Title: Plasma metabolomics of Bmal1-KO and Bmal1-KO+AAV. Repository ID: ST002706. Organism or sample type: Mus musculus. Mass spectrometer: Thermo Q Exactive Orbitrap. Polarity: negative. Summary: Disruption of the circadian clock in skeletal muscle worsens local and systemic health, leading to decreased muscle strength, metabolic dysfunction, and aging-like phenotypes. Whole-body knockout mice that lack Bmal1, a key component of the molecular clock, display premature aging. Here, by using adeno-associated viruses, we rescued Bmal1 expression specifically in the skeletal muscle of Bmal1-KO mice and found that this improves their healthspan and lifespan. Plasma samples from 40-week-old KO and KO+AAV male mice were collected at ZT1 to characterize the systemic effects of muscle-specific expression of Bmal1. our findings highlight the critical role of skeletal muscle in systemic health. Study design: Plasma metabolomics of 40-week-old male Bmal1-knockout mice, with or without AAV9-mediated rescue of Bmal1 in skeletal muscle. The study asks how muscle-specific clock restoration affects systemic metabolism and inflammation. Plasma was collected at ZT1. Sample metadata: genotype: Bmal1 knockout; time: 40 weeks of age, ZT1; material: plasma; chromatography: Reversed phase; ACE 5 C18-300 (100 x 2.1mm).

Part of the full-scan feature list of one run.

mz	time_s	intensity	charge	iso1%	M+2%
157.050	443	1.4e5	1	10	-
313.092	443	1.2e5	1	17	-
187.061	444	1.1e5	1	11	-
227.997	445	8.8e5	1	9	4
258.041	445	3.6e5	1	9	5
324.072	445	9.0e5	1	15	3
221.057	445	1.6e5	1	10	-
346.054	445	1.2e5	1	17	-
242.013	445	8.7e5	1	11	3
153.019	446	7.5e5	1	8	-
230.996	446	2.2e5	1	6	5
297.072	446	3.9e5	1	12	3
319.054	446	1.8e5	1	16	7
226.069	446	6.5e5	1	9	-
143.035	447	2.3e5	1	6	-
167.032	447	1.3e5	-	-	-
99.045	448	5.8e5	1	6	-
311.074	448	1.1e5	1	10	-
249.007	448	4.3e5	1	10	4
331.060	448	3.1e5	1	14	6
277.002	448	1.3e5	1	9	11
214.108	448	1.2e5	1	10	-
268.973	448	1.1e5	1	9	-
281.111	449	9.0e5	1	12	2
128.035	449	2.4e5	-	-	-
349.099	449	1.3e5	1	15	-
176.002	449	3.0e5	1	7	5
248.056	449	1.3e5	1	17	-
336.072	449	9.4e5	1	18	3
261.007	449	3.4e5	1	11	4
228.087	449	2.8e5	1	11	-
276.054	450	1.3e5	1	14	-
162.023	450	1.2e5	-	-	-
187.061	450	1.2e5	1	10	-
217.017	451	1.8e5	1	9	-
204.981	451	1.6e5	1	7	-
148.044	451	1.5e5	1	18	-
260.150	451	1.1e5	1	13	-
157.012	452	3.9e5	-	-	-
346.054	452	1.5e5	1	21	-
155.035	452	1.3e5	-	-	-
276.145	452	1.2e5	1	15	-
201.038	452	1.2e5	-	-	-
144.103	452	1.5e5	1	9	-
188.093	452	1.5e5	1	10	-
287.150	452	1.2e5	-	-	-
241.069	453	3.0e5	1	11	-
180.030	453	2.1e5	1	11	-
87.045	453	1.8e5	-	-	-
108.045	453	1.7e5	1	9	-
281.100	453	3.0e5	1	16	-
241.026	453	3.0e5	1	7	14
265.030	453	2.7e5	1	10	-
187.014	453	2.6e5	1	7	30
365.135	453	4.6e5	1	21	4
308.077	453	3.4e5	-	-	-
368.153	453	2.0e5	1	26	3
259.013	453	1.1e5	-	-	-
189.077	454	3.0e5	1	8	-
214.033	454	1.1e5	-	-	-
228.088	454	3.1e5	1	11	-
258.044	455	4.3e5	1	12	4
309.011	455	2.7e5	1	11	-
175.061	455	2.7e5	1	7	-
320.966	455	2.6e5	1	9	-
299.070	455	1.6e5	1	14	-
305.033	455	2.9e5	1	13	-
258.007	456	2.1e5	-	-	-
189.113	456	1.1e5	1	13	-
205.108	456	3.7e5	1	9	-
239.997	456	1.9e5	1	9	-
215.032	457	5.7e5	-	-	-
204.030	457	4.7e5	1	15	-
190.928	457	3.4e5	-	-	-
146.938	457	2.8e5	-	-	-
102.956	457	2.7e5	-	-	-
190.054	457	2.3e5	1	11	-
343.994	457	2.2e5	-	-	-
217.029	457	2.1e5	-	-	-
219.027	457	1.7e5	1	12	-
134.865	457	1.3e5	-	-	-
128.960	457	1.3e5	-	-	-
132.868	457	1.2e5	-	-	-
104.954	457	1.1e5	-	-	-
229.155	457	1.5e5	1	14	-
179.046	457	1.2e5	-	-	-
409.080	458	2.2e5	1	19	-
293.064	458	1.8e5	1	13	-
361.113	458	1.3e5	1	15	54
385.090	458	6.7e5	1	19	4
317.025	458	3.9e5	1	12	4
239.009	458	3.0e5	1	10	32
293.078	458	2.2e5	1	14	-
266.028	458	2.1e5	1	11	-
163.040	458	1.9e5	-	-	-
135.045	458	1.7e5	-	-	-
355.079	458	1.4e5	1	21	-
173.082	458	1.1e5	-	-	-
293.124	458	4.9e5	1	13	-
350.976	459	1.9e5	1	11	-
227.103	459	1.8e5	1	10	10
343.066	459	1.4e5	1	14	-
123.045	459	1.4e5	-	-	-
195.114	459	2.7e5	1	12	-
171.012	460	1.9e5	1	9	-
189.113	460	1.4e5	1	11	-
127.022	460	1.4e5	1	7	-
180.973	461	3.2e5	-	-	-
216.981	461	1.2e5	1	10	-
411.127	461	2.3e5	1	17	-
248.960	461	2.0e5	1	6	-
220.065	461	2.3e5	1	11	4
203.092	462	1.3e5	1	9	-
291.099	462	1.1e5	1	15	-
249.007	462	1.3e5	1	12	-
193.062	463	8.1e5	1	10	-
285.134	463	3.8e5	1	15	-
243.972	463	5.1e5	1	7	8
252.979	463	2.3e5	1	10	6
303.018	463	1.5e5	1	16	-
131.995	463	2.9e5	1	4	7
144.045	464	1.1e5	-	-	-
251.067	464	3.6e5	1	12	-
215.997	465	7.1e5	1	7	-
199.059	465	3.9e5	-	-	-
152.035	465	2.5e5	1	7	-
258.044	465	8.6e5	1	11	4
342.076	465	2.2e5	1	23	-
290.063	465	2.2e5	1	12	-
256.080	465	1.3e5	-	-	-
234.080	465	2.6e5	1	9	-
227.103	465	1.7e5	-	-	-
187.097	465	1.6e5	-	-	-
307.984	465	1.6e5	-	-	-
266.057	465	1.4e5	-	-	-
216.124	465	1.2e5	-	-	-
336.058	465	1.2e5	-	-	-
264.060	465	4.0e5	-	-	-
291.018	465	2.2e5	-	-	-
75.008	465	1.8e5	-	-	-
186.077	465	1.5e5	-	-	-
503.179	465	1.4e5	1	26	-
295.056	465	1.1e5	-	-	-
306.101	466	4.0e5	1	21	-
338.091	466	3.4e5	1	9	-
220.082	466	3.0e5	1	20	-
661.263	466	2.5e5	1	49	-
175.097	466	1.2e5	-	-	-
299.073	466	1.2e5	-	-	-
272.059	466	7.6e5	1	13	-
500.160	466	3.2e5	-	-	-
282.989	466	2.3e5	-	-	-
302.033	466	2.1e5	-	-	-
246.992	466	2.0e5	-	-	-
170.082	466	1.9e5	-	-	-
451.166	466	1.9e5	-	-	-
116.928	466	1.2e5	-	-	-
242.077	466	3.4e5	-	-	-
145.085	466	1.9e5	-	-	-
75.030	466	1.6e5	-	-	-
219.077	466	1.3e5	-	-	-
162.111	466	1.3e5	-	-	-
293.124	466	7.9e5	1	14	-
448.147	466	4.9e5	-	-	-
247.028	466	3.3e5	-	-	-
212.002	466	1.9e5	-	-	-
659.247	466	1.5e5	-	-	-
214.108	466	7.1e5	1	11	-
252.107	466	5.7e5	1	19	-
74.024	466	2.3e5	-	-	-
405.145	466	2.2e5	1	15	-
225.077	466	1.7e5	-	-	-
287.149	466	1.3e5	-	-	-
262.127	466	1.2e5	-	-	-
228.087	466	1.1e5	-	-	-
249.088	466	6.9e5	1	19	-
445.128	466	3.8e5	1	29	-
88.987	466	2.6e5	-	-	-
494.144	466	1.5e5	-	-	-
187.061	466	1.3e5	-	-	-
124.007	466	1.2e5	-	-	-
202.786	466	1.1e5	-	-	-
217.061	467	2.8e5	-	-	-
159.092	467	2.3e5	-	-	-
235.072	467	1.8e5	-	-	-
75.030	467	1.5e5	-	-	-
244.075	467	1.4e5	-	-	-
449.150	467	1.3e5	-	-	-
205.791	467	1.2e5	-	-	-
201.077	467	1.1e5	-	-	-
238.090	467	1.1e5	-	-	-
652.227	467	1.1e5	1	58	-
224.056	467	9.2e5	1	24	-
145.050	467	7.6e5	-	-	-
239.059	467	5.0e5	1	16	32
658.244	467	3.2e5	-	-	-
142.066	467	2.7e5	-	-	-
203.383	467	2.1e5	-	-	-
655.225	467	2.0e5	-	-	-
243.123	467	1.4e5	-	-	-
